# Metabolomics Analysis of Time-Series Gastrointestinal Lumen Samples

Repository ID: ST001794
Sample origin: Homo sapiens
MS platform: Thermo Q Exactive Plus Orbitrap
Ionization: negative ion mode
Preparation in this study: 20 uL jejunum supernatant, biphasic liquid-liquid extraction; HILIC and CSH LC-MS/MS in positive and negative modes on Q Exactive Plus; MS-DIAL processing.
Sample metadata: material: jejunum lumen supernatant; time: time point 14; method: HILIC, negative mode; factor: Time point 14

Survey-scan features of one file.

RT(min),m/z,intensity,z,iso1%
7.08,298.8791,1.5e5,1,5
7.10,116.0238,9.9e4,-,-
7.12,214.0474,2.3e5,1,7
7.12,247.1112,9.2e4,1,13
7.12,132.8662,9.3e4,-,-
7.14,140.1485,5.4e5,1,7
7.14,224.1103,9.4e4,-,-
7.14,197.0653,5.7e5,1,7
7.14,243.0612,2.2e5,1,11
7.14,118.9292,1.8e5,-,-
7.14,237.0605,1.1e5,1,10
7.14,165.0210,8.6e4,-,-
7.14,101.0228,8.3e4,-,-
7.15,112.9840,4.1e5,-,-
7.15,87.0072,1.2e5,-,-
7.16,229.0707,1.0e5,-,-
7.17,116.9269,1.3e5,-,-
7.17,61.9868,9.4e4,-,-
7.17,112.9840,5.1e5,-,-
7.17,187.0365,3.3e5,1,7
7.17,160.0600,2.2e5,1,8
7.18,186.0758,9.2e4,1,9
7.19,353.1053,2.6e5,-,-
7.19,123.9005,8.6e4,-,-
7.19,486.2918,7.6e4,1,27
7.19,116.9269,2.1e5,-,-
7.19,211.0712,1.2e5,-,-
7.20,367.1022,5.2e5,-,-
7.20,100.9320,3.4e5,-,-
7.20,215.0661,2.0e5,1,9
7.20,227.1390,1.9e5,-,-
7.20,61.9868,1.7e5,-,-
7.20,337.0919,8.6e4,-,-
7.20,403.2007,7.9e4,1,14
7.20,439.1773,7.8e4,1,20
7.22,185.0442,1.3e5,1,10
7.22,116.9269,3.0e5,-,-
7.22,131.0334,8.7e4,-,-
7.23,136.8615,1.5e5,-,-
7.23,331.0791,1.3e5,1,11
7.23,102.9552,1.3e5,-,-
7.24,132.8663,5.1e5,-,-
7.24,134.8636,4.1e5,-,-
7.24,82.9526,1.2e5,-,-
7.24,123.9005,9.2e4,-,-
7.24,129.0177,8.4e4,-,-
7.24,61.9868,2.1e5,-,-
7.24,131.0334,7.6e4,-,-
7.25,525.1232,1.2e5,1,24
7.25,168.8348,7.7e4,-,-
7.25,170.8318,1.2e5,-,-
7.25,102.9552,1.2e5,-,-
7.25,82.9526,1.2e5,-,-
7.25,110.0232,4.0e5,1,6
7.25,172.0237,1.1e5,-,-
7.27,116.9269,3.7e5,-,-
7.28,160.8405,3.5e5,1,3
7.28,116.0238,1.3e5,1,7
7.28,164.8347,1.1e5,-,-
7.28,228.0867,8.0e4,-,-
7.28,316.1867,7.6e4,-,-
7.28,128.0337,7.6e4,-,-
7.29,131.0334,9.2e4,-,-
7.30,254.0661,2.5e5,1,13
7.30,232.9309,1.6e5,-,-
7.30,256.0585,1.2e5,-,-
7.30,289.0920,8.8e4,1,14
7.30,368.1068,7.7e4,-,-
7.31,187.9405,5.1e5,-,-
7.31,61.9868,2.3e5,-,-
7.31,130.0858,1.8e5,1,7
7.31,87.0072,1.3e5,-,-
7.31,177.0391,8.5e4,-,-
7.31,82.9526,1.4e5,-,-
7.31,195.0497,1.4e5,-,-
7.31,173.0441,1.3e5,1,10
7.31,210.0396,9.9e4,-,-
7.32,354.0901,3.4e5,-,-
7.32,131.0334,1.2e5,-,-
7.32,230.0660,1.1e5,1,12
7.32,186.0758,1.0e5,-,-
7.32,229.9361,8.7e4,-,-
7.32,223.0253,7.5e4,2,27
7.32,116.9269,3.9e5,-,-
7.32,335.0529,1.6e5,1,16
7.32,224.0553,1.1e5,-,-
7.32,140.1485,1.0e5,-,-
7.33,89.0228,6.0e5,-,-
7.33,61.9868,2.5e5,-,-
7.34,82.9525,1.3e5,-,-
7.36,257.0424,1.9e5,1,10
7.36,331.0791,1.6e5,1,12
7.36,82.9526,1.4e5,-,-
7.36,183.0146,1.1e5,-,-
7.37,116.9269,4.1e5,-,-
7.37,511.1077,3.2e5,1,27
7.38,364.1270,2.8e5,1,17
7.39,215.0549,1.0e5,-,-
7.39,394.1970,1.0e5,1,24
7.39,222.0971,3.9e5,1,9
7.39,271.0815,3.5e5,1,15
7.39,235.1077,1.6e5,1,11
7.39,268.1029,8.2e4,-,-
7.39,94.9790,8.2e4,-,-
7.39,189.0391,2.7e5,1,7
7.40,131.0334,2.1e5,-,-
7.40,279.1340,1.9e5,1,17
7.41,138.0181,7.6e4,1,11
7.41,253.1184,1.9e5,1,12
7.42,229.0707,3.1e5,1,12
7.43,190.9271,7.7e4,-,-
7.43,131.0334,2.6e5,-,-
7.43,98.9703,1.3e5,-,-
7.44,208.9334,4.2e5,-,-
7.44,61.9868,2.5e5,-,-
7.44,216.0175,2.0e5,-,-
7.44,210.9302,1.9e5,-,-
7.44,433.0432,1.4e5,-,-
7.44,301.0686,1.2e5,1,9
7.45,100.9320,4.0e5,-,-
7.45,131.0334,3.1e5,-,-
7.45,82.9526,1.4e5,-,-
7.45,232.9236,8.9e4,-,-
7.46,75.0072,2.2e5,-,-
7.47,102.9552,1.7e5,-,-
7.47,123.9005,1.0e5,-,-
7.47,116.9269,3.8e5,-,-
7.47,82.9526,1.4e5,-,-
7.47,209.0443,8.6e4,-,-
7.47,257.0425,7.9e4,-,-
7.48,210.0175,8.3e4,2,21
7.48,75.0072,2.2e5,-,-
7.49,115.9191,2.4e5,-,-
7.49,511.1077,2.1e5,1,22
7.49,525.1235,8.3e4,1,24
7.49,359.0740,7.6e4,-,-
7.49,116.9269,3.7e5,-,-
7.50,215.1389,1.8e5,1,12
7.50,61.9868,2.3e5,-,-
7.52,98.9703,1.2e5,-,-
7.52,131.0334,2.6e5,-,-
7.52,87.0072,1.3e5,-,-
7.53,100.9320,4.2e5,-,-
7.53,75.0072,2.6e5,-,-
7.54,116.0238,1.0e5,-,-
7.54,133.0490,1.5e5,-,-
7.54,144.9219,1.4e5,-,-
7.55,87.0072,1.4e5,-,-
7.55,215.0661,9.1e4,1,5
7.55,156.0925,8.2e4,-,-
7.55,98.9703,1.3e5,-,-
7.57,215.0548,1.8e5,1,11
7.57,98.9703,1.3e5,-,-
7.57,146.0443,1.2e5,1,4
7.57,419.0950,1.0e5,1,14
7.57,429.1235,9.9e4,1,13
7.58,75.0072,2.7e5,-,-
7.58,235.1077,2.6e5,1,13
7.58,133.0490,1.8e5,-,-
7.60,82.9526,1.2e5,-,-
7.60,71.0123,9.2e4,-,-
7.60,366.1182,8.0e4,1,19
7.60,87.0072,1.4e5,-,-
7.61,115.9191,2.5e5,-,-
7.61,123.9005,8.8e4,-,-
7.61,116.0238,1.1e5,-,-
7.62,323.1004,1.9e5,1,13
7.62,82.9526,1.2e5,-,-
7.62,333.1293,1.0e5,1,14
7.62,98.9703,1.5e5,-,-
7.62,119.0334,9.4e4,-,-
7.63,91.0021,6.0e5,-,-
7.64,116.0238,1.2e5,-,-
7.64,101.0228,9.6e4,1,4
7.64,231.0976,9.6e4,1,10
7.64,349.0159,3.6e5,1,11
7.64,75.0072,2.8e5,-,-
7.64,116.9269,2.7e5,-,-
7.64,370.9976,1.1e5,1,15
7.65,87.0072,1.5e5,-,-
7.67,115.9191,2.6e5,-,-
7.67,113.0228,1.6e5,-,-
7.67,133.0491,1.7e5,-,-
7.69,101.0228,1.1e5,-,-
7.69,100.9320,4.7e5,-,-
7.69,291.0412,2.8e5,1,13
7.69,133.0490,2.3e5,-,-
7.69,216.0349,2.2e5,-,-
7.69,113.0228,1.9e5,-,-
7.69,413.1289,1.8e5,1,15
7.69,359.0284,1.5e5,1,14
7.69,265.1185,9.1e4,1,15
7.69,427.0155,7.9e4,1,20
7.70,221.0654,2.1e5,1,10
7.70,337.0466,1.3e5,1,15
7.71,82.9526,1.3e5,-,-
7.72,87.0072,1.4e5,-,-
7.72,144.9219,1.4e5,-,-
7.72,123.9005,8.9e4,-,-
7.72,115.9191,2.6e5,-,-
